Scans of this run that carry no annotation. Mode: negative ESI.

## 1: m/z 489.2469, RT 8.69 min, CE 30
msms <- data.frame(mass = c(59.014, 61.988, 80.917, 82.954, 83.025, 84.951, 405.287, 406.287, 430.856),
  ab = c(4, 4, 4, 100, 3, 8, 2, 2, 1))

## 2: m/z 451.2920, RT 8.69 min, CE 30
msms <- data.frame(mass = c(59.014, 61.988, 62.018, 68.919, 91.916, 94.980, 283.264, 284.269, 405.285, 406.290),
  ab = c(30, 50, 13, 16, 28, 64, 45, 18, 100, 38))

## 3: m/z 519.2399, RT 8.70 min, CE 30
msms <- data.frame(mass = c(59.014, 61.988, 68.996, 112.986, 113.989, 154.947, 459.326),
  ab = c(2, 2, 35, 100, 2, 2, 2))

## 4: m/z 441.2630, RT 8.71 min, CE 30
msms <- data.frame(mass = c(59.014, 60.134, 66.619, 71.594, 91.918, 110.302, 145.431, 217.002, 253.583),
  ab = c(85, 29, 33, 30, 100, 34, 34, 70, 36))

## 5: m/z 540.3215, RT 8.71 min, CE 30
msms <- data.frame(mass = c(59.014, 60.017, 61.988, 149.010, 150.989, 217.004, 374.993, 389.254, 390.256, 478.328, 479.324, 480.321),
  ab = c(56, 3, 100, 2, 4, 2, 1, 7, 2, 8, 7, 2))

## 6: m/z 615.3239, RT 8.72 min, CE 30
msms <- data.frame(mass = c(208.976, 210.955, 226.987, 227.987, 228.983, 244.997, 447.243, 465.253, 466.255, 467.252, 539.270, 540.275, 555.303, 556.305),
  ab = c(11, 6, 100, 16, 3, 3, 2, 47, 17, 2, 3, 2, 22, 11))

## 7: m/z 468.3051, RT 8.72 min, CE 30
msms <- data.frame(mass = c(59.014, 60.017, 61.018, 61.988, 76.970, 388.276, 406.288, 407.286, 408.289),
  ab = c(72, 6, 2, 100, 1, 1, 8, 7, 2))

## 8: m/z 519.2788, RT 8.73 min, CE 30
msms <- data.frame(mass = c(59.014, 61.988, 68.996, 112.986, 113.989, 154.947, 459.330),
  ab = c(2, 2, 38, 100, 2, 2, 2))

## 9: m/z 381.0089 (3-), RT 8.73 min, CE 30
msms <- data.frame(mass = c(174.992, 217.003, 218.006, 283.264, 284.267, 297.153, 299.006, 299.259),
  ab = c(6, 100, 7, 8, 3, 1, 4, 2))

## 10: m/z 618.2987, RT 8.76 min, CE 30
msms <- data.frame(mass = c(61.988, 208.977, 213.151, 226.987, 227.987, 228.984, 465.254, 466.255, 467.253, 468.255, 556.304, 557.303, 558.303),
  ab = c(100, 1, 1, 12, 8, 8, 2, 7, 6, 2, 4, 4, 2))

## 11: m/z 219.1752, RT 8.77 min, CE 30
msms <- data.frame(mass = c(59.014, 60.017, 61.018, 61.988, 132.982, 174.992, 175.996, 176.998, 178.985, 217.003, 219.175),
  ab = c(67, 8, 2, 4, 1, 24, 6, 1, 4, 14, 100))

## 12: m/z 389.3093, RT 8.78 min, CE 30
msms <- data.frame(mass = c(59.014, 60.017),
  ab = c(100, 2))

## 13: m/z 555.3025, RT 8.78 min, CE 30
msms <- data.frame(mass = c(59.014, 61.988, 208.976, 209.977, 210.955, 226.987, 227.987, 228.984, 244.997, 447.242, 465.253, 466.255, 539.269, 555.303),
  ab = c(6, 6, 16, 3, 9, 100, 16, 4, 7, 5, 48, 19, 3, 9))

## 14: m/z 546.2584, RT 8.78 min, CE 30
msms <- data.frame(mass = c(59.014, 61.988, 112.986, 141.017, 154.947, 155.947, 156.943, 172.958, 217.003, 463.277, 484.264, 485.262, 505.288, 544.234),
  ab = c(16, 100, 5, 14, 20, 8, 9, 2, 4, 8, 3, 5, 5, 2))

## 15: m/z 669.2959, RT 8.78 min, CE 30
msms <- data.frame(mass = c(59.014, 61.988, 68.996, 112.986, 113.989, 304.965),
  ab = c(4, 5, 32, 100, 2, 3))

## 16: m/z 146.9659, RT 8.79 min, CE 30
msms <- data.frame(mass = c(61.988),
  ab = c(100))

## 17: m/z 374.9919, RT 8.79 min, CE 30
msms <- data.frame(mass = c(59.014, 61.988, 87.009, 143.071, 174.992, 217.003, 218.006, 226.987, 236.106, 274.880, 292.892, 314.874, 332.883, 374.992),
  ab = c(42, 4, 2, 2, 18, 100, 9, 5, 1, 5, 2, 6, 1, 3))

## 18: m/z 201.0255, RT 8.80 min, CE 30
msms <- data.frame(mass = c(59.014, 60.017, 125.097, 157.035, 158.037, 159.015, 160.976, 174.993, 199.170, 201.025),
  ab = c(100, 2, 2, 8, 1, 5, 1, 3, 4, 18))

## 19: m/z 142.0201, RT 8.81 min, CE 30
msms <- data.frame(mass = c(59.014, 60.017),
  ab = c(100, 3))

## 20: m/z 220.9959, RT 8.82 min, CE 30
msms <- data.frame(mass = c(59.014, 60.017, 61.018, 61.988, 91.916, 141.017, 178.985, 219.175, 220.996),
  ab = c(34, 1, 2, 7, 2, 5, 10, 100, 7))

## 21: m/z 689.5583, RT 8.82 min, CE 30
msms <- data.frame(mass = c(59.014, 61.988, 255.233, 281.250, 283.197, 283.264, 284.268, 299.027, 300.026, 301.027, 537.292, 538.297, 539.288, 628.348),
  ab = c(1, 20, 1, 2, 1, 100, 17, 3, 1, 1, 2, 2, 1, 1))

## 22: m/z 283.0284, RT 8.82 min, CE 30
msms <- data.frame(mass = c(59.014, 157.035, 200.945, 201.025, 202.027, 202.987, 217.003, 281.249),
  ab = c(56, 9, 6, 100, 24, 8, 6, 22))

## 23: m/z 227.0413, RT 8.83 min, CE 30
msms <- data.frame(mass = c(59.014, 60.017, 167.020),
  ab = c(100, 3, 3))

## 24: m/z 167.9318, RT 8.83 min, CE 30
msms <- data.frame(mass = c(61.988, 76.970, 82.954, 84.951, 93.001, 94.981, 123.081, 125.097, 149.009, 150.009, 150.989, 153.007, 166.051, 167.932),
  ab = c(75, 22, 100, 9, 2, 11, 2, 20, 20, 3, 10, 7, 9, 4))

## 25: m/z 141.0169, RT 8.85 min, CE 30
msms <- data.frame(mass = c(59.014, 60.017),
  ab = c(100, 3))

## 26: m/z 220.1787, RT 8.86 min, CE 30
msms <- data.frame(mass = c(59.014, 60.017, 61.018, 61.988, 174.992, 175.996, 176.997, 178.985, 218.006, 220.179),
  ab = c(96, 7, 8, 23, 5, 4, 5, 30, 4, 100))

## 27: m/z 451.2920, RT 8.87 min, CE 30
msms <- data.frame(mass = c(61.988, 91.918, 94.981, 134.094, 219.176, 405.286, 406.288),
  ab = c(55, 25, 100, 18, 20, 94, 56))

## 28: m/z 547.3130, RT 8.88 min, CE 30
msms <- data.frame(mass = c(59.014, 61.988, 68.996, 112.985, 141.017, 154.947, 155.948, 156.943, 463.277, 464.279, 465.277, 485.263, 505.289, 506.288),
  ab = c(22, 100, 2, 5, 23, 4, 2, 5, 8, 4, 1, 2, 5, 2))

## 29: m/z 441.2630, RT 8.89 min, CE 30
msms <- data.frame(mass = c(59.014, 61.988, 91.915, 120.020, 187.880, 198.783, 217.002, 406.843, 409.848),
  ab = c(71, 47, 100, 38, 42, 44, 53, 53, 51))

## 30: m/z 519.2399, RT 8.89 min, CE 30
msms <- data.frame(mass = c(59.014, 61.988, 68.996, 112.986, 113.989, 154.947, 159.084, 459.327, 460.331),
  ab = c(2, 2, 38, 100, 2, 2, 1, 6, 2))

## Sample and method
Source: Homo sapiens
MS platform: Thermo Q Exactive Orbitrap
Clinical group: treatment-resistant depression
Material: blood serum
Sample: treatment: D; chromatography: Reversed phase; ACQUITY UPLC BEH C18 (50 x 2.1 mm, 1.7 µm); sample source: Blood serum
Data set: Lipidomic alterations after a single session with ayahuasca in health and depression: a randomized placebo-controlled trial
